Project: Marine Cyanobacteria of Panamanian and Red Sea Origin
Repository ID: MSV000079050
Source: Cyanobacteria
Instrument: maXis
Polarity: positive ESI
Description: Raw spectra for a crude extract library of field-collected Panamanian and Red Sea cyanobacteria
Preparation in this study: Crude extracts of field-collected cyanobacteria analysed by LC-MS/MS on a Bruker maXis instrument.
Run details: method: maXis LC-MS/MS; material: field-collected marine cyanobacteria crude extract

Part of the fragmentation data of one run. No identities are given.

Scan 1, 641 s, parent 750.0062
144.0722: 0.21 / 177.1134: 0.32 / 184.0742: 0.33 / 188.1070: 0.20 / 377.2224: 0.23 / 742.0056: 0.28 / 746.5709: 0.22 / 747.4815: 0.31 / 748.4708: 0.28 / 750.0072: 1.00

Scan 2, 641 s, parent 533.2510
149.0553: 0.05 / 276.1269: 0.06 / 418.2255: 0.06 / 433.2381: 0.06 / 460.2238: 0.05 / 462.2673: 0.05 / 504.2200: 0.09 / 505.2582: 0.22 / 506.2726: 0.07 / 533.2559: 1.00

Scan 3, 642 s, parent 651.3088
487.2075: 0.18 / 531.2394: 0.40 / 549.2485: 0.53 / 550.2514: 0.35 / 559.2354: 0.35 / 573.2487: 0.35 / 574.2540: 0.21 / 605.2769: 0.28 / 633.2684: 0.19 / 651.3128: 1.00

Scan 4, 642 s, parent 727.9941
133.0895: 0.34 / 187.1480: 0.25 / 221.1376: 0.40 / 346.1562: 0.28 / 670.4384: 0.31 / 724.4224: 0.26 / 725.4094: 0.28 / 725.4767: 0.22 / 726.0112: 0.21 / 727.9957: 1.00

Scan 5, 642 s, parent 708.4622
133.0842: 0.13 / 300.1522: 0.11 / 346.1615: 0.22 / 365.1776: 0.08 / 463.2879: 0.08 / 705.5043: 0.11 / 705.9886: 0.14 / 706.3914: 0.09 / 706.4858: 0.23 / 708.4667: 1.00

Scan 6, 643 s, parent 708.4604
133.0861: 0.05 / 300.1555: 0.05 / 341.3351: 0.03 / 346.1613: 0.06 / 364.1721: 0.05 / 417.2719: 0.04 / 516.3118: 0.04 / 705.9816: 0.11 / 706.4891: 0.13 / 708.4641: 1.00

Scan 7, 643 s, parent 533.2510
185.0792: 0.04 / 186.0816: 0.05 / 363.1752: 0.04 / 432.2132: 0.04 / 460.2182: 0.05 / 461.2746: 0.05 / 505.2605: 0.15 / 506.2588: 0.06 / 507.2619: 0.04 / 533.2530: 1.00

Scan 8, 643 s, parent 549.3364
119.0837: 0.09 / 151.0756: 0.11 / 179.0727: 0.11 / 185.0800: 0.18 / 190.1244: 0.08 / 225.0736: 0.09 / 251.0904: 0.15 / 267.0807: 0.10 / 292.1513: 0.09 / 549.3383: 1.00

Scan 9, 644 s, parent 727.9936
116.1268: 0.15 / 133.0873: 0.23 / 333.1035: 0.17 / 475.7769: 0.15 / 637.3738: 0.15 / 649.4859: 0.17 / 670.4323: 0.16 / 725.3271: 0.16 / 725.5189: 0.16 / 727.9987: 1.00

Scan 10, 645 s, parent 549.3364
151.0764: 0.06 / 179.0725: 0.04 / 185.0806: 0.20 / 186.0836: 0.05 / 225.0768: 0.10 / 251.0960: 0.06 / 433.2624: 0.07 / 437.2266: 0.07 / 528.6542: 0.05 / 549.3373: 1.00

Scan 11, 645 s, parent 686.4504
133.0861: 0.09 / 190.1228: 0.05 / 265.1665: 0.07 / 279.1257: 0.15 / 335.1846: 0.05 / 557.3051: 0.05 / 675.4598: 0.06 / 683.9736: 0.20 / 684.4749: 0.22 / 686.4509: 1.00

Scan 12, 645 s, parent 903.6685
251.0876: 0.08 / 575.3635: 0.08 / 591.2640: 0.07 / 627.2565: 0.06 / 843.5168: 0.11 / 899.5972: 0.06 / 901.6777: 0.06 / 903.6730: 1.00

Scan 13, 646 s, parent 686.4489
133.0841: 0.05 / 177.1116: 0.04 / 279.1207: 0.11 / 280.1258: 0.05 / 335.1791: 0.05 / 445.1858: 0.07 / 675.9484: 0.04 / 683.9687: 0.08 / 684.4749: 0.12 / 686.4513: 1.00

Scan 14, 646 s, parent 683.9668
166.0839: 0.18 / 219.1745: 0.22 / 243.1513: 0.19 / 279.1198: 0.30 / 280.1273: 0.20 / 309.1994: 0.20 / 445.1859: 0.22 / 675.4578: 0.17 / 675.9493: 0.18 / 683.9692: 1.00

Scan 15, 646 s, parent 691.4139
153.0676: 0.06 / 177.1132: 0.12 / 353.3011: 0.05 / 686.9425: 0.06 / 687.4527: 0.29 / 687.9561: 0.27 / 688.4571: 0.12 / 688.9803: 0.06 / 689.5233: 0.11 / 691.4149: 1.00

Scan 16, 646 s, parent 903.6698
175.1073: 0.06 / 395.1772: 0.06 / 491.2703: 0.07 / 549.3307: 0.06 / 575.3530: 0.06 / 842.4980: 0.04 / 843.5148: 0.06 / 901.5507: 0.05 / 901.6255: 0.05 / 903.6757: 1.00

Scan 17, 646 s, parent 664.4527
190.1312: 0.23 / 243.1600: 0.21 / 265.1721: 0.29 / 565.2432: 1.00 / 566.2524: 0.32 / 653.4404: 0.20 / 661.3842: 0.44 / 661.4703: 0.29 / 661.9548: 0.78 / 662.4589: 0.64

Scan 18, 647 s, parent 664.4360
177.1129: 0.04 / 353.2169: 0.05 / 565.2451: 0.26 / 566.2450: 0.07 / 653.4367: 0.04 / 661.3834: 0.06 / 661.4590: 0.09 / 661.9611: 0.23 / 662.4580: 0.20 / 664.4381: 1.00

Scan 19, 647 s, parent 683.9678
144.0800: 0.09 / 166.0890: 0.10 / 177.1159: 0.10 / 219.1735: 0.11 / 279.1204: 0.24 / 445.1824: 0.11 / 675.9700: 0.09 / 681.4933: 0.11 / 681.9954: 0.13 / 683.9695: 1.00

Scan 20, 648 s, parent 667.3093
133.0865: 0.07 / 177.1117: 0.06 / 199.1226: 0.05 / 454.3117: 0.06 / 565.2430: 0.29 / 566.2469: 0.10 / 664.4360: 1.00 / 664.9392: 0.99 / 665.4368: 0.32 / 667.3133: 0.24

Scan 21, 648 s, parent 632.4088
205.0856: 0.34 / 215.0705: 0.23 / 233.0793: 0.86 / 251.0907: 1.00 / 269.0999: 0.69 / 569.4199: 0.24 / 575.3577: 0.43 / 576.3605: 0.22 / 629.4100: 0.39 / 632.4127: 0.59

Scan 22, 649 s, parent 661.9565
111.0694: 0.13 / 133.0849: 0.22 / 177.1113: 0.21 / 221.1389: 0.14 / 243.1514: 0.18 / 333.1882: 0.13 / 488.3021: 0.14 / 659.4776: 0.21 / 660.4478: 0.25 / 661.9617: 1.00

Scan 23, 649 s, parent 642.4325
177.1120: 0.08 / 190.1283: 0.08 / 243.1485: 0.09 / 265.1666: 0.08 / 277.1055: 0.08 / 334.2624: 0.08 / 516.3122: 0.10 / 639.9415: 0.15 / 640.4450: 0.26 / 642.4254: 1.00

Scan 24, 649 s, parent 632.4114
187.0778: 0.26 / 205.0842: 0.79 / 223.0978: 0.37 / 233.0790: 0.95 / 251.0907: 1.00 / 269.1027: 0.86 / 403.2019: 0.20 / 575.3530: 0.36 / 621.3586: 0.24 / 632.4127: 0.82

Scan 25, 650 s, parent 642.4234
133.0872: 0.06 / 190.1229: 0.03 / 221.1397: 0.03 / 243.1511: 0.04 / 339.1387: 0.03 / 625.2211: 0.05 / 626.2242: 0.03 / 639.9503: 0.11 / 640.4455: 0.12 / 642.4233: 1.00

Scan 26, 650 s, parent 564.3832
131.0895: 0.14 / 156.0602: 0.15 / 240.1279: 0.12 / 259.1394: 0.11 / 392.2470: 0.20 / 455.2270: 0.12 / 482.3900: 0.27 / 504.3747: 0.12 / 561.4090: 0.13 / 564.3895: 1.00

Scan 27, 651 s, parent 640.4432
133.0864: 0.52 / 221.1385: 0.37 / 265.1627: 0.47 / 593.1937: 0.42 / 625.2196: 0.58 / 626.2253: 0.33 / 631.4236: 0.36 / 637.3835: 0.71 / 637.4645: 0.34 / 640.4428: 1.00

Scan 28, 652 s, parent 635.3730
187.0765: 0.16 / 205.0846: 0.19 / 233.0812: 0.24 / 251.0899: 0.40 / 269.0992: 0.10 / 403.2094: 0.11 / 575.3511: 0.13 / 632.4124: 0.30 / 633.4195: 0.20 / 635.3767: 1.00

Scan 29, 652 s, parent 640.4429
221.1366: 0.27 / 565.1981: 0.25 / 584.2169: 0.22 / 593.1985: 0.33 / 625.2190: 0.84 / 626.2228: 0.27 / 631.9423: 0.24 / 637.3863: 0.32 / 637.9712: 0.28 / 640.4465: 1.00

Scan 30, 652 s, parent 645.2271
519.1902: 0.06 / 521.1915: 0.06 / 593.1934: 0.06 / 625.2225: 0.09 / 627.2250: 0.06 / 642.4244: 0.91 / 642.9254: 1.00 / 643.2371: 0.54 / 643.4283: 0.36 / 645.2303: 0.15

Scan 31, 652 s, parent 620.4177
133.0837: 0.07 / 177.1139: 0.07 / 221.1356: 0.12 / 243.1512: 0.08 / 494.8055: 0.05 / 609.9175: 0.07 / 617.4084: 0.06 / 617.9326: 0.25 / 618.4305: 0.23 / 620.4087: 1.00

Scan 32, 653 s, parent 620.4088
133.0850: 0.05 / 144.0806: 0.03 / 177.1126: 0.05 / 221.1356: 0.03 / 287.1720: 0.03 / 609.4114: 0.03 / 617.4185: 0.03 / 617.9286: 0.15 / 618.4329: 0.09 / 620.4098: 1.00

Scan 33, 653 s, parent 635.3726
191.1330: 0.09 / 205.0843: 0.18 / 232.1336: 0.13 / 233.0792: 0.18 / 251.0905: 0.19 / 308.1507: 0.14 / 572.3900: 0.13 / 632.4124: 0.46 / 633.4163: 0.30 / 635.3732: 1.00

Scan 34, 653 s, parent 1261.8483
134.0917: 0.08 / 441.3735: 0.06 / 549.3196: 0.09 / 552.5079: 0.08 / 643.2360: 0.09 / 644.2263: 0.09 / 653.2847: 0.07 / 736.4537: 0.20 / 737.4690: 0.07 / 1261.8560: 1.00

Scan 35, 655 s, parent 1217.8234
361.1139: 0.03 / 441.3776: 0.02 / 635.3723: 0.03 / 636.3922: 0.02 / 736.4669: 0.02 / 775.1271: 0.02 / 1213.9021: 0.03 / 1214.8751: 0.03 / 1217.8326: 1.00

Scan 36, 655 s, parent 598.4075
133.0853: 0.06 / 155.1008: 0.06 / 177.1141: 0.07 / 221.1344: 0.10 / 243.1534: 0.07 / 287.1738: 0.06 / 472.2904: 0.06 / 595.9275: 0.10 / 596.4178: 0.11 / 598.3989: 1.00

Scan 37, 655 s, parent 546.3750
139.0763: 0.15 / 161.0569: 0.16 / 179.0690: 0.24 / 183.0639: 0.14 / 185.0823: 0.21 / 207.0648: 0.32 / 225.0740: 0.44 / 437.2191: 0.13 / 544.3644: 0.18 / 546.3749: 1.00

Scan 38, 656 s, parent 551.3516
167.0686: 0.16 / 179.0702: 0.07 / 185.0794: 0.13 / 207.0615: 0.09 / 225.0751: 0.13 / 379.2100: 0.09 / 437.2303: 0.07 / 489.3166: 0.07 / 549.3413: 1.00 / 551.3552: 0.96

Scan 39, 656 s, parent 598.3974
177.1145: 0.05 / 199.1270: 0.04 / 221.1365: 0.06 / 243.1559: 0.05 / 587.4047: 0.04 / 587.9085: 0.03 / 588.4156: 0.04 / 595.9152: 0.05 / 596.4235: 0.14 / 598.3978: 1.00

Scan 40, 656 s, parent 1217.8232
631.2408: 0.04 / 635.4213: 0.03 / 660.4457: 0.03 / 677.4107: 0.03 / 1066.4468: 0.04 / 1202.7876: 0.04 / 1212.8700: 0.05 / 1213.8901: 0.07 / 1214.8685: 0.03 / 1217.8276: 1.00

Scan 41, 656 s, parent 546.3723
147.0408: 0.09 / 179.0705: 0.11 / 183.0662: 0.14 / 209.0742: 0.09 / 225.0720: 0.17 / 433.2387: 0.09 / 435.2490: 0.08 / 543.4034: 0.09 / 544.3630: 0.31 / 546.3761: 1.00

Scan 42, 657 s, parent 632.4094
205.0879: 0.19 / 233.0775: 0.19 / 262.1430: 0.16 / 293.1721: 0.20 / 308.1472: 0.20 / 559.2700: 0.26 / 572.3901: 0.30 / 575.2629: 0.26 / 630.3991: 0.27 / 632.4128: 1.00

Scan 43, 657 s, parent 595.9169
105.0681: 0.16 / 133.0829: 0.20 / 165.0876: 0.16 / 177.1112: 0.26 / 254.1413: 0.18 / 587.4072: 0.35 / 587.9000: 0.22 / 588.4075: 0.20 / 592.3806: 0.20 / 595.9224: 1.00

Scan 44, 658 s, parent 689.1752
308.3029: 0.13 / 483.2171: 0.22 / 565.1388: 0.12 / 595.1567: 0.17 / 637.1348: 0.12 / 639.1385: 0.31 / 669.1716: 0.18 / 672.1746: 0.19 / 687.1830: 0.97 / 689.1815: 1.00

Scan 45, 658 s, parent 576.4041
124.0777: 0.77 / 133.0861: 0.58 / 177.1116: 1.00 / 199.1232: 0.89 / 221.1397: 0.54 / 243.1485: 0.80 / 265.1674: 0.37 / 450.2735: 0.53 / 467.2667: 0.39 / 573.9046: 0.60

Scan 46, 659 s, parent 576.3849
133.0842: 0.12 / 177.1095: 0.11 / 199.1274: 0.08 / 221.1376: 0.10 / 243.1487: 0.07 / 377.2192: 0.06 / 565.8960: 0.10 / 573.9093: 0.11 / 574.4069: 0.15 / 576.3846: 1.00

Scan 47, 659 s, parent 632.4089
216.1380: 0.12 / 308.1514: 0.15 / 485.2293: 0.12 / 549.2889: 0.11 / 559.2695: 1.00 / 572.3881: 0.15 / 587.2659: 0.34 / 608.3619: 0.11 / 619.2926: 0.36 / 632.4119: 0.67

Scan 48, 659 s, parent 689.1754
563.1502: 0.11 / 565.1395: 0.13 / 581.1619: 0.12 / 601.1675: 0.11 / 611.1508: 0.15 / 638.1512: 0.12 / 669.1688: 0.19 / 671.1765: 0.25 / 687.1833: 0.56 / 689.1810: 1.00

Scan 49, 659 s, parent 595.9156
133.0846: 0.17 / 325.3186: 0.19 / 337.3221: 0.14 / 380.2902: 0.15 / 402.2944: 0.13 / 587.4053: 0.52 / 587.9060: 0.22 / 588.4122: 0.27 / 593.9465: 0.15 / 595.9193: 1.00

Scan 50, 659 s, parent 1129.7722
163.0837: 0.03 / 579.3863: 0.03 / 591.3651: 0.03 / 632.4323: 0.03 / 638.3239: 0.03 / 650.4214: 0.03 / 1124.8546: 0.03 / 1125.8276: 0.04 / 1126.8475: 0.04 / 1129.7806: 1.00

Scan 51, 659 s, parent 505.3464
221.1239: 0.06 / 227.0541: 0.07 / 276.0325: 0.07 / 281.0975: 0.05 / 393.2227: 0.14 / 394.2296: 0.09 / 395.2379: 0.06 / 503.3343: 0.11 / 505.3517: 1.00

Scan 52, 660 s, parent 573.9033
188.1035: 0.13 / 221.1382: 0.15 / 377.2071: 0.14 / 565.3898: 0.57 / 565.8904: 0.25 / 566.3954: 0.18 / 571.4241: 0.17 / 571.5540: 0.12 / 571.9325: 0.12 / 573.9063: 1.00

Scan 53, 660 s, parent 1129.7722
117.0567: 0.03 / 133.0837: 0.04 / 579.3928: 0.03 / 591.3898: 0.05 / 619.2775: 0.03 / 659.2755: 0.03 / 660.2553: 0.03 / 1125.8354: 0.03 / 1127.8479: 0.03 / 1129.7778: 1.00

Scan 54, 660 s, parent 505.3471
233.1600: 0.08 / 281.1028: 0.10 / 346.2422: 0.05 / 391.2181: 0.12 / 393.2229: 0.13 / 502.3618: 0.06 / 503.3379: 0.17 / 503.3947: 0.08 / 503.4486: 0.06 / 505.3481: 1.00

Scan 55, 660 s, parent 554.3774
177.1144: 0.09 / 221.0445: 0.08 / 221.1397: 0.08 / 239.0539: 0.11 / 241.0679: 0.08 / 543.3790: 0.07 / 543.8806: 0.07 / 551.3494: 0.10 / 552.3832: 0.11 / 554.3716: 1.00

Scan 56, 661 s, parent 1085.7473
177.1055: 0.05 / 563.3546: 0.04 / 563.4169: 0.04 / 650.4236: 0.04 / 659.2815: 0.10 / 660.2704: 0.05 / 1081.8003: 0.11 / 1082.8022: 0.05 / 1083.7714: 0.06 / 1085.7534: 1.00

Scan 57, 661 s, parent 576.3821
133.0840: 0.02 / 221.1362: 0.01 / 439.2464: 0.01 / 467.2620: 0.01 / 565.3926: 0.02 / 565.8930: 0.03 / 566.3945: 0.01 / 573.9070: 0.04 / 574.4098: 0.05 / 576.3850: 1.00

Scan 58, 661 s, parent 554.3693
133.0852: 0.05 / 155.0992: 0.07 / 177.1115: 0.07 / 199.1259: 0.04 / 239.0538: 0.05 / 543.3778: 0.05 / 543.8808: 0.05 / 551.8890: 0.09 / 552.3929: 0.11 / 554.3727: 1.00

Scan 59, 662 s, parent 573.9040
177.1137: 0.20 / 439.2542: 0.10 / 562.9080: 0.12 / 563.4183: 0.21 / 565.3922: 0.43 / 565.8972: 0.21 / 566.3953: 0.12 / 571.4292: 0.13 / 571.9321: 0.10 / 573.9056: 1.00

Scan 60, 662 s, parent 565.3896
177.1121: 0.26 / 188.1001: 0.17 / 210.1174: 0.19 / 221.1394: 0.23 / 232.1302: 0.22 / 439.2495: 0.21 / 503.3401: 0.18 / 563.3546: 1.00 / 563.4150: 0.52 / 565.3877: 0.44

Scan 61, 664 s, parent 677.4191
233.0842: 0.07 / 505.2713: 0.11 / 506.2804: 0.10 / 548.3931: 0.08 / 565.2975: 0.11 / 617.4033: 0.19 / 618.4028: 0.10 / 674.4623: 0.09 / 675.4619: 0.12 / 677.4210: 1.00

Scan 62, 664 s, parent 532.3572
133.0834: 0.06 / 177.1124: 0.07 / 221.1376: 0.07 / 395.2256: 0.04 / 521.3665: 0.04 / 521.8713: 0.04 / 522.3674: 0.04 / 529.8773: 0.09 / 530.3827: 0.08 / 532.3596: 1.00

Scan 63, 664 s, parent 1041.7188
401.3458: 0.02 / 549.3400: 0.02 / 563.3676: 0.03 / 590.4041: 0.02 / 591.3799: 0.03 / 1037.7635: 0.05 / 1038.5841: 0.02 / 1038.8026: 0.03 / 1039.5952: 0.02 / 1041.7286: 1.00

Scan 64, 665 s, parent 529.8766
133.0840: 0.47 / 177.1109: 0.49 / 199.1243: 0.23 / 221.1357: 0.23 / 243.1560: 0.24 / 395.2294: 0.26 / 521.3625: 0.51 / 521.8685: 0.48 / 527.3897: 0.45 / 529.8805: 1.00

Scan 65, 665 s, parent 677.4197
261.0738: 0.11 / 279.0896: 0.11 / 393.1569: 0.15 / 505.2805: 0.40 / 565.3057: 0.12 / 587.2682: 0.11 / 617.3998: 0.29 / 674.4595: 0.31 / 675.4556: 0.14 / 677.4221: 1.00

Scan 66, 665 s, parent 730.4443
254.1508: 0.12 / 260.1646: 0.18 / 282.1453: 0.11 / 306.1674: 0.18 / 318.1731: 0.10 / 346.1660: 0.17 / 610.4056: 0.09 / 670.4296: 0.11 / 672.4417: 0.10 / 730.4493: 1.00

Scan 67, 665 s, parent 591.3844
191.1779: 0.07 / 233.0766: 0.07 / 311.2930: 0.08 / 325.2558: 0.06 / 461.2555: 0.06 / 478.2778: 0.07 / 479.2673: 0.10 / 535.3244: 0.06 / 589.4084: 0.07 / 591.3892: 1.00

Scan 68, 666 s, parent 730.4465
260.1669: 0.14 / 282.1468: 0.11 / 300.1562: 0.16 / 306.1690: 0.15 / 328.1537: 0.11 / 346.1657: 0.32 / 610.4103: 0.12 / 670.4272: 0.21 / 671.4248: 0.15 / 730.4468: 1.00

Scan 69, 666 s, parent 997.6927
133.0862: 0.03 / 546.3636: 0.03 / 558.3783: 0.02 / 563.3609: 0.05 / 591.3959: 0.03 / 593.3913: 0.02 / 992.7404: 0.03 / 993.7429: 0.04 / 995.6401: 0.02 / 997.7014: 1.00

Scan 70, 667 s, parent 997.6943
463.3013: 0.03 / 546.3775: 0.01 / 560.3974: 0.03 / 562.3929: 0.02 / 564.3441: 0.02 / 591.3788: 0.02 / 993.7438: 0.02 / 994.7497: 0.02 / 995.6412: 0.02 / 997.6993: 1.00

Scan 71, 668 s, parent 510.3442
133.0865: 0.09 / 155.0988: 0.08 / 177.1121: 0.15 / 221.1367: 0.08 / 243.1502: 0.08 / 265.1667: 0.08 / 342.1864: 0.07 / 499.3506: 0.08 / 499.8570: 0.11 / 510.3444: 1.00

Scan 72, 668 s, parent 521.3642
133.0864: 0.44 / 144.0734: 0.29 / 177.1100: 0.38 / 188.1042: 0.39 / 222.1122: 0.69 / 232.1288: 0.51 / 395.2234: 1.00 / 411.1828: 0.30 / 519.3971: 0.35 / 521.3673: 0.29

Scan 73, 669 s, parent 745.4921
273.1870: 0.14 / 302.2116: 0.10 / 379.2228: 0.17 / 439.2548: 0.13 / 491.3391: 0.11 / 551.3614: 0.14 / 663.4894: 0.10 / 685.4717: 0.32 / 742.5355: 0.11 / 745.4955: 1.00

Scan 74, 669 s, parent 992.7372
133.0862: 0.19 / 134.0849: 0.05 / 177.1121: 0.11 / 477.3174: 0.34 / 478.3289: 0.09 / 538.4006: 0.04 / 560.3846: 0.06 / 561.3823: 0.04 / 592.3950: 0.04 / 992.7419: 1.00

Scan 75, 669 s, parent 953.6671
133.0905: 0.02 / 282.2826: 0.02 / 477.3120: 0.03 / 563.3675: 0.03 / 579.2175: 0.02 / 949.7269: 0.06 / 950.6321: 0.02 / 950.7247: 0.02 / 951.6166: 0.03 / 953.6755: 1.00

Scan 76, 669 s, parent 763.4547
184.0735: 0.12 / 474.3759: 0.22 / 531.2891: 0.19 / 591.3069: 0.27 / 703.4381: 0.31 / 760.4954: 0.46 / 760.6189: 0.13 / 761.4989: 0.31 / 761.6040: 0.12 / 763.4591: 1.00

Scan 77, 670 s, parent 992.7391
132.0318: 0.05 / 133.0855: 0.21 / 177.1130: 0.21 / 221.1384: 0.07 / 368.4374: 0.06 / 477.3198: 0.30 / 478.3208: 0.14 / 537.4032: 0.08 / 558.3892: 0.07 / 992.7455: 1.00

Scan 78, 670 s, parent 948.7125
133.0860: 0.08 / 134.0908: 0.08 / 161.1187: 0.08 / 190.1223: 0.06 / 253.2848: 0.09 / 558.3743: 0.08 / 931.6849: 0.12 / 945.6130: 0.09 / 946.5940: 0.10 / 948.7148: 1.00

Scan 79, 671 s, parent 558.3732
151.0748: 0.04 / 234.1126: 0.04 / 236.1280: 0.06 / 254.1384: 0.04 / 296.1506: 0.04 / 336.1424: 0.04 / 369.2290: 0.04 / 446.2478: 0.12 / 448.2659: 0.07 / 558.3763: 1.00

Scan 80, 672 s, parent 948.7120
97.1011: 0.08 / 133.0861: 0.07 / 177.1151: 0.08 / 199.1508: 0.05 / 219.1258: 0.05 / 376.2004: 0.05 / 445.1936: 0.06 / 492.3759: 0.06 / 493.3049: 0.05 / 948.7216: 1.00

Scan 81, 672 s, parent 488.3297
177.1150: 0.12 / 254.1462: 0.05 / 302.1933: 0.05 / 303.2015: 0.07 / 362.2197: 0.06 / 477.3400: 0.11 / 478.3474: 0.05 / 485.3532: 0.05 / 486.3458: 0.05 / 488.3332: 1.00

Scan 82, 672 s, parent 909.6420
153.0501: 0.02 / 298.1510: 0.02 / 455.3372: 0.02 / 456.3377: 0.02 / 477.3042: 0.03 / 493.3226: 0.02 / 905.6921: 0.04 / 906.7037: 0.02 / 907.5938: 0.05 / 909.6486: 1.00

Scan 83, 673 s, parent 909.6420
133.0836: 0.02 / 177.1098: 0.01 / 455.3445: 0.01 / 548.2341: 0.01 / 905.7019: 0.03 / 906.6898: 0.03 / 907.0818: 0.01 / 907.5930: 0.02 / 907.6961: 0.02 / 909.6465: 1.00

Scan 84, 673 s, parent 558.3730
179.0727: 0.07 / 197.0778: 0.10 / 239.0972: 0.07 / 257.1039: 0.09 / 305.1714: 0.11 / 388.2457: 0.13 / 446.2492: 0.22 / 448.2654: 0.07 / 500.3625: 0.07 / 558.3747: 1.00

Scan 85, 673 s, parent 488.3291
189.1612: 0.03 / 232.1271: 0.04 / 351.2003: 0.08 / 351.6950: 0.04 / 477.3418: 0.06 / 477.8382: 0.05 / 478.3388: 0.05 / 481.2509: 0.04 / 485.8561: 0.04 / 488.3333: 1.00

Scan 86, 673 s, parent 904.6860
111.1133: 0.09 / 133.0851: 0.20 / 177.1083: 0.11 / 245.1322: 0.08 / 358.2024: 0.09 / 477.3192: 0.21 / 581.2672: 0.08 / 626.2646: 0.10 / 887.6663: 0.11 / 904.6911: 1.00

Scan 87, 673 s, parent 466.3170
131.0758: 0.09 / 133.0858: 0.15 / 155.0969: 0.11 / 222.0418: 0.13 / 278.1033: 0.16 / 279.1028: 0.14 / 334.1613: 0.12 / 340.2158: 0.14 / 464.3063: 0.17 / 466.3185: 1.00

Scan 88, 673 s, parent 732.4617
231.0921: 0.10 / 242.1517: 0.14 / 288.1585: 0.11 / 306.1707: 0.26 / 307.1753: 0.12 / 670.4313: 0.12 / 671.4396: 0.15 / 672.4376: 0.23 / 730.4465: 0.38 / 732.4651: 1.00

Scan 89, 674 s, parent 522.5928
109.0621: 0.05 / 153.0633: 0.04 / 190.1226: 0.07 / 270.3120: 0.05 / 298.3423: 0.05 / 411.2005: 0.04 / 519.3658: 0.08 / 520.3736: 0.04 / 520.4902: 0.03 / 522.5959: 1.00

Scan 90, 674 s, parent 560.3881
161.0596: 0.12 / 179.0732: 0.19 / 197.0815: 0.36 / 305.1706: 0.15 / 388.2462: 0.22 / 446.2515: 0.14 / 448.2624: 0.16 / 500.3671: 0.19 / 558.3763: 0.67 / 560.3913: 1.00

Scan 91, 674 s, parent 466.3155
133.0820: 0.07 / 177.1102: 0.06 / 199.1283: 0.12 / 221.1380: 0.13 / 232.1286: 0.10 / 278.1013: 0.12 / 340.2091: 0.06 / 463.3313: 0.07 / 464.3074: 0.16 / 466.3194: 1.00

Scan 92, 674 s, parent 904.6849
133.0857: 0.21 / 177.1111: 0.06 / 197.2217: 0.05 / 447.3785: 0.07 / 455.3558: 0.06 / 477.3161: 0.10 / 887.6740: 0.09 / 901.6034: 0.06 / 902.5327: 0.06 / 904.6890: 1.00

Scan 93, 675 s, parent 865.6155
171.0643: 0.02 / 190.1246: 0.02 / 411.2429: 0.02 / 411.3437: 0.03 / 477.3189: 0.10 / 478.3241: 0.03 / 862.5148: 0.03 / 862.6708: 0.03 / 863.5772: 0.06 / 865.6224: 1.00

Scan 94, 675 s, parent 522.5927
270.3189: 0.04 / 276.2273: 0.05 / 283.2641: 0.04 / 342.1873: 0.04 / 466.3152: 0.05 / 519.2925: 0.04 / 519.3702: 0.05 / 519.4196: 0.04 / 520.4536: 0.04 / 522.5966: 1.00

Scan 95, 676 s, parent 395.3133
95.0872: 0.11 / 105.0680: 0.14 / 125.0599: 0.20 / 135.0421: 0.18 / 145.1023: 0.13 / 147.1145: 0.23 / 153.0545: 1.00 / 171.0646: 0.58 / 273.2671: 0.12 / 283.1871: 0.13

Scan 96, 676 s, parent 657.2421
279.0849: 0.18 / 280.0901: 0.16 / 297.0967: 0.16 / 353.1596: 0.25 / 565.1992: 0.18 / 567.2071: 0.18 / 595.1917: 0.15 / 639.2355: 0.15 / 640.2318: 0.16 / 657.2461: 1.00

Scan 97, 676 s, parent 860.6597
133.0854: 0.05 / 177.1146: 0.07 / 184.0665: 0.06 / 311.2925: 0.06 / 411.3425: 0.07 / 477.3216: 0.17 / 478.3197: 0.12 / 799.5464: 0.06 / 858.5314: 0.07 / 860.6695: 1.00

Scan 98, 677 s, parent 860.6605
133.0856: 0.10 / 141.1702: 0.06 / 178.1198: 0.06 / 341.3463: 0.05 / 477.3171: 0.12 / 478.3176: 0.14 / 844.6367: 0.07 / 857.5377: 0.05 / 858.5799: 0.06 / 860.6649: 1.00

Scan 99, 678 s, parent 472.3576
107.0483: 0.05 / 125.0606: 0.34 / 135.0439: 0.11 / 153.0542: 0.66 / 154.0554: 0.07 / 171.0653: 1.00 / 172.0680: 0.10 / 283.1901: 0.32 / 284.1936: 0.09 / 395.3142: 0.13

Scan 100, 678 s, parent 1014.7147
477.3177: 0.17 / 478.3219: 0.06 / 558.3751: 0.17 / 559.3778: 0.06 / 560.3920: 1.00 / 561.3950: 0.36 / 562.3974: 0.09 / 563.3550: 0.09 / 564.3581: 0.05 / 565.3723: 0.03

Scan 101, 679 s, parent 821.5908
184.0699: 0.01 / 314.1772: 0.01 / 559.2665: 0.02 / 619.2970: 0.01 / 817.6453: 0.02 / 818.5146: 0.04 / 818.6453: 0.02 / 819.5312: 0.02 / 819.6477: 0.01 / 821.5939: 1.00

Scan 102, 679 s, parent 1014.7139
448.2668: 0.03 / 477.3176: 0.10 / 478.3169: 0.05 / 500.3684: 0.04 / 558.3760: 0.08 / 559.3837: 0.04 / 560.3928: 1.00 / 561.3947: 0.32 / 562.3978: 0.10 / 563.3537: 0.12

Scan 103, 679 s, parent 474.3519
125.0590: 0.20 / 135.0443: 0.09 / 153.0549: 0.45 / 171.0645: 0.41 / 253.0700: 0.05 / 305.1729: 0.05 / 362.2301: 0.06 / 365.1913: 0.09 / 472.3384: 0.09 / 474.3552: 1.00

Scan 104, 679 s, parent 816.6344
133.0860: 0.23 / 286.1821: 0.11 / 372.1841: 0.12 / 387.2303: 0.10 / 388.2145: 0.11 / 564.3326: 0.09 / 757.4815: 0.11 / 799.6158: 0.14 / 813.5201: 0.22 / 816.6364: 1.00

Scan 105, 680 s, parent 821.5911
177.1110: 0.01 / 184.0686: 0.01 / 388.1672: 0.01 / 651.3289: 0.01 / 817.6484: 0.01 / 818.4962: 0.01 / 818.6336: 0.01 / 819.4883: 0.01 / 819.5344: 0.01 / 821.5961: 1.00

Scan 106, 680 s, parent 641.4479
190.1222: 0.14 / 234.1472: 0.09 / 262.1435: 0.12 / 317.1857: 0.16 / 477.3193: 0.72 / 478.3197: 0.24 / 578.4648: 0.09 / 586.4071: 0.12 / 638.4751: 0.18 / 641.4487: 1.00

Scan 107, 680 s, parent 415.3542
129.0699: 0.05 / 133.0980: 0.05 / 149.1302: 0.04 / 157.0996: 0.04 / 158.1033: 0.04 / 159.1196: 0.05 / 301.1449: 0.08 / 397.3450: 0.06 / 413.2669: 0.88 / 415.3574: 1.00

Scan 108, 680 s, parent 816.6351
133.0843: 0.08 / 177.1128: 0.10 / 184.0716: 0.11 / 221.1347: 0.05 / 259.1671: 0.07 / 294.1778: 0.08 / 561.4033: 0.06 / 799.6189: 0.09 / 813.5087: 0.12 / 816.6400: 1.00

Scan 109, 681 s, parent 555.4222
162.1245: 0.16 / 190.1220: 0.19 / 191.1066: 0.15 / 236.1286: 0.73 / 254.1375: 0.32 / 264.2700: 0.28 / 366.2667: 0.48 / 367.2675: 0.17 / 391.2824: 0.54 / 555.4145: 1.00

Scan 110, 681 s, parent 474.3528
153.0550: 0.01 / 171.0656: 0.03 / 236.1291: 0.02 / 254.1350: 0.02 / 283.1866: 0.02 / 362.2309: 0.02 / 365.1842: 0.01 / 468.3797: 0.01 / 472.3419: 0.03 / 474.3568: 1.00

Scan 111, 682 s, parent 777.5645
301.1418: 0.02 / 391.2857: 0.08 / 392.2873: 0.02 / 393.2940: 0.03 / 413.2657: 0.14 / 414.2645: 0.03 / 773.6196: 0.02 / 775.5191: 0.03 / 775.5938: 0.02 / 777.5691: 1.00

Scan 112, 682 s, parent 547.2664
291.1712: 0.07 / 460.2568: 0.07 / 462.2043: 0.07 / 473.2010: 0.11 / 475.2085: 0.07 / 476.2209: 0.09 / 504.2514: 0.15 / 515.2485: 0.08 / 532.2472: 0.07 / 547.2699: 1.00

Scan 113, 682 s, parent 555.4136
236.1287: 0.17 / 265.2736: 0.14 / 272.0392: 0.14 / 278.2835: 0.14 / 279.1540: 0.16 / 317.2012: 0.17 / 335.1988: 0.14 / 366.2708: 0.17 / 391.2827: 0.69 / 555.4091: 1.00

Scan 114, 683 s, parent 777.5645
301.1428: 0.01 / 391.2805: 0.11 / 392.2788: 0.02 / 393.2961: 0.03 / 413.2643: 0.09 / 414.2669: 0.02 / 773.4867: 0.01 / 773.6093: 0.03 / 774.6093: 0.01 / 777.5698: 1.00

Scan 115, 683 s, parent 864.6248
362.2277: 0.08 / 414.2675: 0.04 / 472.3443: 0.07 / 473.3360: 0.05 / 474.3556: 1.00 / 475.3590: 0.34 / 476.3617: 0.06 / 477.3168: 0.47 / 478.3221: 0.10 / 479.3335: 0.05

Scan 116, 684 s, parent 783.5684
301.1398: 0.10 / 391.2825: 0.55 / 392.2835: 0.22 / 393.2955: 0.74 / 394.3034: 0.14 / 413.2665: 1.00 / 414.2688: 0.27 / 415.2736: 0.05 / 779.5805: 0.10 / 780.5738: 0.06

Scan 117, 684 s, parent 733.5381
181.0523: 0.01 / 306.1715: 0.02 / 341.2681: 0.01 / 413.2660: 0.03 / 427.3899: 0.01 / 570.4635: 0.01 / 671.4589: 0.01 / 729.5911: 0.02 / 731.4825: 0.04 / 733.5428: 1.00

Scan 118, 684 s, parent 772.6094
133.0862: 0.20 / 145.0531: 0.09 / 149.0237: 0.11 / 273.1904: 0.11 / 369.2997: 0.17 / 413.2646: 0.13 / 505.3485: 0.10 / 755.5848: 0.17 / 756.5872: 0.10 / 772.6115: 1.00
